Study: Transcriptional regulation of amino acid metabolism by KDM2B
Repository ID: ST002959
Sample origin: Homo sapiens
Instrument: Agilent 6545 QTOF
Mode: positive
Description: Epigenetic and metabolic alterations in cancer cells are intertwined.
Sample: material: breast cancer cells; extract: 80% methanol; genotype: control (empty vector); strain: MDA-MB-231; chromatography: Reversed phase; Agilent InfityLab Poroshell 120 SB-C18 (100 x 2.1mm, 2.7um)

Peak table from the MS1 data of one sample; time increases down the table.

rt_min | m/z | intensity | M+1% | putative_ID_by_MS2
2.09 | 148.0601 | 4.8e6 | 5 |
2.09 | 379.1336 | 3.9e6 | - | C14H23N2O10+
2.09 | 408.1967 | 3.2e6 | 16 |
2.11 | 364.1159 | 2.6e6 | 14 |
2.12 | 113.0347 | 3.3e6 | - |
2.12 | 245.0765 | 2.6e6 | 9 |
2.15 | 260.1965 | 2.1e6 | 11 | C12H26N3O3+
2.15 | 267.1447 | 1.7e6 | - |
2.17 | 322.0764 | 4.2e7 | 13 | C11H16NO10+
2.17 | 344.0584 | 4.1e6 | 11 |
2.17 | 371.1436 | 3.3e6 | 18 |
2.19 | 503.1499 | 1.8e7 | 20 |
2.19 | 320.0900 | 2.4e6 | 10 |
2.20 | 182.0810 | 4.1e8 | 10 |
2.20 | 165.0544 | 4.1e7 | 10 |
2.20 | 136.0756 | 3.5e7 | 9 | C8H10NO+
2.20 | 363.1542 | 1.9e7 | 19 | C18H23N2O6+
2.20 | 123.0442 | 1.3e7 | 7 |
2.20 | 119.0492 | 6.0e6 | - |
2.20 | 147.0439 | 5.2e6 | - | C9H7O2+
2.20 | 91.0546 | 3.6e6 | 7 |
2.20 | 95.0495 | 3.1e6 | - |
2.22 | 204.0625 | 6.6e6 | 9 |
2.24 | 486.1708 | 2.2e6 | 21 |
2.25 | 344.1332 | 2.8e6 | 17 |
2.25 | 296.0729 | 2.7e6 | 10 |
2.26 | 305.0972 | 6.0e6 | 12 |
2.29 | 123.0552 | 1.8e6 | - | C6H6N2O [M+H]+
2.33 | 322.1065 | 2.6e7 | 12 |
2.33 | 385.1290 | 2.6e7 | 15 | S-adenosylhomocysteine, C14H20N6O5S [M+H]+
2.33 | 193.0677 | 1.4e7 | 15 |
2.33 | 156.1383 | 2.7e6 | 10 |
2.34 | 388.1086 | 3.2e6 | 29 |
2.34 | 338.1005 | 3.1e6 | - | C11H20N3O7S+
2.36 | 90.0554 | 2.2e6 | - |
2.37 | 132.0655 | 6.3e6 | - |
2.45 | 154.0836 | 5.2e6 | 7 |
2.46 | 132.1017 | 7.5e8 | 6 | C6H14NO2+
2.46 | 86.0969 | 1.3e8 | 7 |
2.46 | 263.1961 | 7.6e6 | 13 | C12H27N2O4+
